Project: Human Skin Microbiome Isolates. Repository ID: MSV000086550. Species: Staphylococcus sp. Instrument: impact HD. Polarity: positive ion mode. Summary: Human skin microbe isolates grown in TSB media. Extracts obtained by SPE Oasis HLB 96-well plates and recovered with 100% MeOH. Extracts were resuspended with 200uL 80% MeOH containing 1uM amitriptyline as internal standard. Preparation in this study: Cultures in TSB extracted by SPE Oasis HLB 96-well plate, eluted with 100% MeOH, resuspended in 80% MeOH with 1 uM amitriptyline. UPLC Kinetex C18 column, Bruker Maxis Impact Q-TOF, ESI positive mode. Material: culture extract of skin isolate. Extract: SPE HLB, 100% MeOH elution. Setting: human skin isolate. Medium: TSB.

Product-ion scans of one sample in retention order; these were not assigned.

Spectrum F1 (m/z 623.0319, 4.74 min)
# m/z;INTENSITY
125.9688;49
269.9231;47
287.9370;48
289.9317;78
290.9157;44
291.9268;42
311.9377;38
329.9482;47
331.9443;127
333.9400;45
351.9509;95
352.9359;41
353.9467;51
373.9583;47
391.9686;36
393.9640;250
395.9593;48
413.9704;156
415.9667;150
455.9830;209
457.9789;68
475.9894;231
477.9851;375
478.9850;41
540.0035;999
541.0067;108
558.0141;336
623.0311;908

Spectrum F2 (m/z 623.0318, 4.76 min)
# m/z;INTENSITY
125.9685;41
269.9241;53
274.9203;34
287.9370;40
289.9317;87
290.9157;49
291.9272;46
329.9484;42
331.9449;126
333.9402;45
349.9559;38
351.9514;101
353.9476;44
373.9575;40
393.9635;231
395.9594;45
411.9748;34
413.9716;147
415.9668;146
455.9821;195
457.9802;62
475.9893;235
477.9849;365
478.9839;40
540.0038;999
541.0061;94
558.0148;307
623.0315;824

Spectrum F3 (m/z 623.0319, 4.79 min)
# m/z;INTENSITY
125.9689;41
269.9245;51
287.9375;47
289.9320;87
290.9165;59
291.9292;57
309.9419;37
311.9389;37
329.9487;50
331.9440;149
333.9410;46
351.9511;108
352.9357;39
353.9478;51
373.9570;43
393.9644;264
395.9586;44
413.9712;167
415.9664;146
455.9835;225
457.9788;76
475.9899;261
477.9858;417
478.9838;38
540.0042;999
541.0066;109
558.0159;356
623.0314;835

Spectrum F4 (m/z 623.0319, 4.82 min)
# m/z;INTENSITY
125.9681;41
269.9235;52
287.9364;53
289.9322;83
290.9155;52
291.9278;47
311.9375;36
329.9488;50
331.9448;146
333.9405;48
351.9517;88
353.9477;51
373.9580;55
391.9679;37
393.9639;259
395.9598;49
413.9715;156
415.9669;148
455.9837;201
457.9782;65
475.9899;240
477.9852;389
478.9827;45
540.0040;999
541.0057;87
558.0145;321
559.0193;36
623.0315;813

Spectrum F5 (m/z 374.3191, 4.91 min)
# m/z;INTENSITY
86.9475;54
130.9793;310
148.9904;225
167.0032;128
223.0322;154
246.9030;50
255.2177;999
256.2233;125
331.9407;57
333.1592;50

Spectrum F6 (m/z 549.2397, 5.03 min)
# m/z;INTENSITY
70.0359;57
130.9779;78
148.9912;51
317.1258;46
401.1558;115
419.1681;124
437.1922;142
439.1864;46
457.1871;200
458.1928;70
475.1989;999
476.2004;242
477.2065;73
493.2099;347
493.9980;79
494.2169;85
495.1954;53
547.2111;84

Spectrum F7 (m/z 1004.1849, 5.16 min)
# m/z;INTENSITY
120.0576;34
133.0380;30
212.0872;181
247.0878;68
301.1053;28
302.1048;23
326.1350;52
327.1216;184
328.1216;41
344.0795;33
344.1469;999
345.1534;147
358.1969;29
362.0951;60
509.1699;112
510.1760;28
530.2154;32
593.1722;21
608.2431;54
609.2430;43
610.2567;21
627.2522;22
644.2623;75
743.3326;22

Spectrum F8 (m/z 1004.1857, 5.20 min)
# m/z;INTENSITY
120.0576;45
133.0431;20
160.0244;22
184.0907;35
195.0610;21
212.0866;170
213.0876;30
228.1227;21
247.0891;81
299.1239;48
327.1193;117
328.1257;21
344.0848;30
344.1472;999
345.1519;168
346.1559;31
358.2028;51
362.0950;68
481.1711;36
509.1659;135
510.1647;23
608.2416;52
644.2626;90
645.2678;25
712.8490;21
743.3284;34
856.4382;26
1004.1959;80

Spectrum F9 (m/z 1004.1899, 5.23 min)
# m/z;INTENSITY
120.0589;80
212.0862;98
247.0890;40
261.1445;42
310.0850;40
327.1207;158
344.1469;999
345.1505;174
358.2014;81
362.0936;80
509.1689;165
510.1671;40
608.2382;118
627.2344;49
644.2659;43
1004.1818;115

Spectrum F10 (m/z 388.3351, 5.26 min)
# m/z;INTENSITY
84.0535;58
88.0487;88
114.0691;32
132.0789;494
133.0822;57
148.9917;73
176.9889;36
225.0294;43
254.9134;35
283.2514;999
284.2553;127
388.3324;156

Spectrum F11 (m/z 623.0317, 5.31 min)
# m/z;INTENSITY
125.9688;35
269.9244;34
287.9359;45
289.9321;78
290.9161;43
291.9278;42
329.9477;40
331.9438;116
333.9391;36
351.9513;88
353.9467;41
373.9568;41
391.9684;34
393.9637;222
395.9610;39
413.9706;139
415.9677;139
455.9828;185
457.9794;76
475.9898;218
477.9854;374
540.0039;999
541.0081;87
558.0146;316
623.0318;885

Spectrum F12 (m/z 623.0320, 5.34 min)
# m/z;INTENSITY
125.9683;48
269.9233;51
287.9364;46
289.9315;71
290.9150;42
291.9270;44
329.9482;45
331.9452;130
333.9409;41
351.9508;100
353.9470;43
373.9560;40
393.9644;240
395.9580;38
413.9707;147
415.9660;145
455.9828;211
457.9776;67
475.9896;228
477.9858;404
540.0038;999
541.0067;92
558.0142;323
623.0313;908

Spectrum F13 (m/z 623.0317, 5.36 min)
# m/z;INTENSITY
125.9683;59
269.9243;52
274.9199;37
287.9378;47
289.9324;91
290.9161;45
291.9273;44
309.9408;37
311.9372;39
329.9488;43
331.9445;144
333.9396;45
351.9507;107
352.9369;34
353.9477;41
373.9559;46
393.9635;246
395.9598;39
413.9712;145
415.9667;145
455.9827;207
457.9789;72
475.9898;255
477.9861;384
540.0035;999
541.0060;97
558.0147;329
623.0313;834

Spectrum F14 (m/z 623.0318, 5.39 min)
# m/z;INTENSITY
125.9687;35
269.9239;42
287.9361;57
289.9311;69
290.9165;42
291.9282;47
311.9382;39
329.9487;44
331.9441;133
333.9414;40
351.9513;103
353.9471;46
373.9561;44
393.9640;239
395.9591;48
413.9708;149
415.9667;143
455.9826;198
457.9778;65
475.9896;243
477.9853;381
478.9846;43
540.0038;999
541.0038;95
558.0151;312
559.0167;36
623.0312;847

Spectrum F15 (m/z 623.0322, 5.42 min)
# m/z;INTENSITY
125.9684;47
269.9252;49
287.9359;54
289.9327;70
290.9159;46
291.9266;43
309.9414;37
311.9376;34
329.9492;49
331.9439;150
333.9418;40
349.9561;38
351.9518;100
353.9467;53
373.9568;54
393.9638;261
395.9590;48
413.9709;175
415.9662;153
455.9834;214
457.9791;64
475.9894;243
477.9853;376
478.9855;39
540.0038;999
541.0056;95
558.0149;331
623.0315;819

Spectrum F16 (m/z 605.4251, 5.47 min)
# m/z;INTENSITY
129.0811;21
148.9917;19
605.4220;999

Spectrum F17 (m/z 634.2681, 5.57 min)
# m/z;INTENSITY
142.9173;116
204.0113;109
205.0179;53
311.2844;999
312.2863;292
368.3479;169
369.3491;100
510.2827;319
511.2886;62
512.2824;64
634.2684;353

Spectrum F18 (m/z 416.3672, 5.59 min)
# m/z;INTENSITY
83.0605;14
85.0758;18
97.0743;12
153.0343;11
283.2504;232
284.2579;33
285.2610;16
297.2677;999
298.2708;193
299.2715;20
313.2650;10
416.3661;61

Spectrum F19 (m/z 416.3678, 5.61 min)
# m/z;INTENSITY
95.0578;25
109.0767;32
148.9925;20
283.2506;502
284.2550;91
297.2682;999
298.2707;150
299.2717;22

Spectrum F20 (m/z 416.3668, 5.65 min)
# m/z;INTENSITY
84.0536;120
251.0325;57
283.2521;999
284.2548;179
297.2685;600
298.2708;76
299.2435;50
416.3691;109

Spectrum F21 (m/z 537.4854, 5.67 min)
# m/z;INTENSITY
81.0419;32
95.0596;54
109.0748;51
239.2228;42
251.0326;114
252.0381;29
256.2541;71
283.2494;73
284.2845;65
307.0995;306
308.0998;51
311.2871;100
312.2867;55
340.3098;97
363.1657;459
364.1682;127
419.2281;111
420.2311;31
441.2117;208
442.2174;44
497.2724;999
498.2808;235
499.2840;60
535.3246;29
537.4844;78

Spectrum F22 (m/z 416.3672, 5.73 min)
# m/z;INTENSITY
81.0398;17
88.0490;40
95.0587;18
114.0667;86
132.0798;762
133.0817;33
150.0908;65
251.0339;25
283.2540;30
299.2477;16
311.2841;999
312.2878;242
313.2694;22
313.2881;30
416.3677;202

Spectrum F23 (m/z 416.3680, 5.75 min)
# m/z;INTENSITY
84.0541;39
88.0487;107
97.0745;18
114.0667;51
119.0611;19
132.0792;840
133.0827;99
150.0911;103
154.9221;19
251.0325;67
283.2491;22
297.2710;25
311.2842;999
312.2885;244
416.3665;197

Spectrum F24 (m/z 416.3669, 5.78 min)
# m/z;INTENSITY
84.0537;25
111.0581;25
114.0676;113
121.0764;30
132.0791;990
133.0845;60
150.0922;50
251.0330;52
297.2685;30
311.2834;999
312.2873;272
313.2553;26
313.2891;28
363.1589;26
416.3670;165

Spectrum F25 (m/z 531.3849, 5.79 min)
# m/z;INTENSITY
251.0363;43
307.0994;104
311.2863;86
363.1630;168
419.2272;39
529.3451;41
531.3844;999

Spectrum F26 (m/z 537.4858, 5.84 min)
# m/z;INTENSITY
109.0754;57
116.1162;53
123.0930;88
251.0287;78
256.2493;91
282.2645;107
284.2839;72
307.0972;310
308.1074;52
311.2893;65
329.0758;53
363.1653;386
419.2356;72
441.2164;259
442.2167;64
497.2746;999
498.2777;327
499.2833;54
535.2073;70
535.3278;53
537.4843;213

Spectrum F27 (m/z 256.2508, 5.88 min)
# m/z;INTENSITY
88.0477;112
100.0539;65
102.0670;55
116.0822;101
130.1010;71
130.9821;65
256.2504;999

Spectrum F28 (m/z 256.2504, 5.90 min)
# m/z;INTENSITY
85.0743;46
88.0477;59
102.0664;156
116.0818;65
130.0990;69
172.1501;46
256.2506;999

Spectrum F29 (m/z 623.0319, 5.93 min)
# m/z;INTENSITY
269.9237;46
274.9198;38
287.9357;41
289.9311;93
290.9152;49
311.9370;43
329.9485;54
331.9445;148
333.9406;40
349.9561;41
351.9510;100
352.9359;44
353.9474;51
373.9577;52
393.9641;268
395.9604;47
413.9698;144
415.9667;139
455.9819;203
457.9774;73
475.9894;231
477.9858;417
540.0035;999
541.0071;91
558.0148;344
623.0320;910

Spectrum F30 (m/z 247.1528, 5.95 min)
# m/z;INTENSITY
83.0317;77
120.0577;189
124.0639;999
125.0645;52
148.0664;243
154.0540;256
165.0947;129

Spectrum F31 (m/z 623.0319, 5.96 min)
# m/z;INTENSITY
125.9685;39
269.9239;53
287.9359;49
289.9325;69
290.9163;49
291.9274;39
309.9420;41
311.9373;39
329.9478;46
331.9445;152
333.9398;36
351.9514;100
353.9484;43
373.9575;54
391.9677;42
393.9642;260
395.9600;43
413.9717;179
415.9662;150
455.9830;189
457.9772;77
475.9901;226
477.9860;399
478.9839;37
540.0037;999
541.0063;95
558.0147;330
623.0314;886

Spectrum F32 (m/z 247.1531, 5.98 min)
# m/z;INTENSITY
83.0324;74
103.0282;56
107.0377;66
120.0572;208
124.0636;999
148.0655;210
154.0534;126
165.0965;48
172.0961;69
189.0997;51

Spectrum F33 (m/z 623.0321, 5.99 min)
# m/z;INTENSITY
125.9685;39
269.9238;41
274.9202;38
287.9353;42
289.9323;80
290.9158;51
291.9266;47
329.9506;43
331.9439;145
333.9410;38
351.9513;90
353.9467;54
373.9586;54
393.9644;235
395.9592;51
413.9716;166
415.9662;136
455.9834;190
457.9783;68
475.9906;223
477.9851;384
540.0037;999
541.0068;89
558.0145;355
623.0313;891

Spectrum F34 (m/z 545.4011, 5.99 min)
# m/z;INTENSITY
119.0661;12
135.0619;14
349.1742;19
543.3932;21
545.3993;999

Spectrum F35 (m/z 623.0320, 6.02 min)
# m/z;INTENSITY
287.9362;52
289.9314;59
290.9172;45
291.9276;41
329.9478;52
331.9439;130
351.9532;88
353.9492;45
373.9559;42
391.9694;39
393.9638;244
395.9592;40
413.9710;147
415.9673;146
455.9840;204
457.9782;59
475.9895;241
477.9859;391
478.9790;38
540.0038;999
541.0068;91
558.0146;338
623.0311;958

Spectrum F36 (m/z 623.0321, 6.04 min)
# m/z;INTENSITY
125.9684;48
269.9242;48
287.9355;49
289.9322;88
290.9164;37
291.9266;52
309.9417;36
311.9376;42
329.9490;50
331.9446;142
333.9390;53
351.9510;102
353.9487;57
373.9570;41
391.9676;36
393.9636;256
395.9602;55
413.9710;156
415.9674;149
455.9835;208
457.9780;68
475.9901;245
477.9856;424
478.9831;40
540.0043;999
541.0069;93
558.0161;344
623.0316;881

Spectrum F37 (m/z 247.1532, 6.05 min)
# m/z;INTENSITY
83.0321;81
98.0325;46
107.0340;59
120.0569;140
124.0636;999
125.0680;70
148.0656;162
154.0529;73
165.0938;78

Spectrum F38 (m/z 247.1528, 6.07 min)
# m/z;INTENSITY
66.0031;34
83.0325;65
98.0336;46
107.0363;146
120.0576;141
121.0601;40
124.0630;999
131.0266;37
148.0654;131
149.0691;42
154.0523;185
165.0936;63

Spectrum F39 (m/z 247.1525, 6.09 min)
# m/z;INTENSITY
66.0031;43
106.0399;44
107.0353;66
120.0569;196
124.0640;999
125.0644;59
148.0663;247
154.0547;70
165.0935;106

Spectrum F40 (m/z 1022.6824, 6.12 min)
# m/z;INTENSITY
199.1623;141
201.1065;143
227.1609;318
229.1043;219
245.1723;130
328.1782;421
338.2238;448
342.1957;209
356.2337;310
360.2053;145
395.2637;168
441.2673;426
451.3136;264
455.2819;177
469.3193;371
526.3624;141
554.3572;297
564.3962;181
582.4120;325
583.4171;161
681.4778;189
685.4518;999
686.4533;616
794.5664;147
909.6040;261
994.6796;129
1004.6691;134
1022.6840;924

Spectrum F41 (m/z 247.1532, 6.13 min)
# m/z;INTENSITY
66.0038;50
83.0322;65
107.0370;82
120.0553;121
124.0639;999
125.0670;53
148.0650;295
149.0665;48
154.0573;79
165.0949;140

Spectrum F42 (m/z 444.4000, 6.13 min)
# m/z;INTENSITY
95.0589;15
311.2842;999
312.2870;268
313.2898;45
325.2995;99
326.3026;37
444.3964;127

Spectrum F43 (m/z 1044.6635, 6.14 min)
# m/z;INTENSITY
109.0027;8
127.0183;10
173.0028;10
182.9867;12
194.9876;10
299.0415;22
443.0902;11
1044.6642;999

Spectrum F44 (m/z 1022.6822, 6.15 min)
# m/z;INTENSITY
86.0688;198
199.1617;139
201.1083;125
227.1606;380
229.1033;202
245.1742;118
326.2352;118
328.1774;258
338.2242;289
342.1931;193
356.2332;221
360.2027;216
395.2602;117
441.2667;551
451.3109;265
455.2809;115
459.2751;148
469.3235;436
470.3271;129
554.3555;119
564.3964;145
582.4110;397
681.4822;256
685.4494;999
686.4537;510
697.4427;151
909.5987;161
1022.6833;925

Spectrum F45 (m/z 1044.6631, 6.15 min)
# m/z;INTENSITY
127.0149;8
154.9883;9
173.0054;15
281.0291;10
299.0411;11
443.0855;8
707.4343;10
800.4772;10
1041.5809;8
1044.6654;999

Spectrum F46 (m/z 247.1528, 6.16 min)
# m/z;INTENSITY
83.0319;39
103.0278;42
107.0342;88
120.0570;62
124.0637;999
125.0666;56
148.0655;225
154.0542;105
165.0938;57

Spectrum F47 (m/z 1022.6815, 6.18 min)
# m/z;INTENSITY
86.0694;194
199.1620;176
201.1042;201
227.1611;459
229.1012;161
245.1708;246
326.2320;193
328.1770;379
338.2234;413
342.1929;203
356.2367;430
360.2045;182
441.2654;630
451.3120;344
455.2796;162
469.3238;474
470.3265;177
554.3495;209
564.3984;182
572.3649;161
582.4116;464
583.4153;197
685.4485;999
686.4518;562
909.5927;164
994.6768;160
1004.6774;168
1022.6802;932

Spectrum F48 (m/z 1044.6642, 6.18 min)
# m/z;INTENSITY
182.9934;11
299.0366;21
317.0524;10
443.1014;13
753.4736;11
1041.5780;12
1042.5903;10
1044.6622;999

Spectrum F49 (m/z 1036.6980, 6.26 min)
# m/z;INTENSITY
86.0686;112
199.1635;143
201.1071;115
227.1608;270
229.1038;128
326.2347;100
328.1785;197
342.1958;146
352.2393;295
360.2040;118
370.2514;210
441.2666;476
442.2677;105
455.2800;107
465.3295;226
483.3399;306
554.3492;143
578.4153;130
596.4243;279
597.4286;117
667.4443;100
685.4521;999
686.4545;347
687.4539;102
695.4955;130
923.6127;142
1018.6866;111
1036.6990;805

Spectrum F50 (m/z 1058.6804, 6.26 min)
# m/z;INTENSITY
753.4557;5
1058.6804;999

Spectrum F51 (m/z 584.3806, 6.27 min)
# m/z;INTENSITY
123.0182;24
144.0558;19
371.1480;21
475.9881;24
558.0171;19
581.2606;21
582.3544;21
582.5402;24
584.3803;999
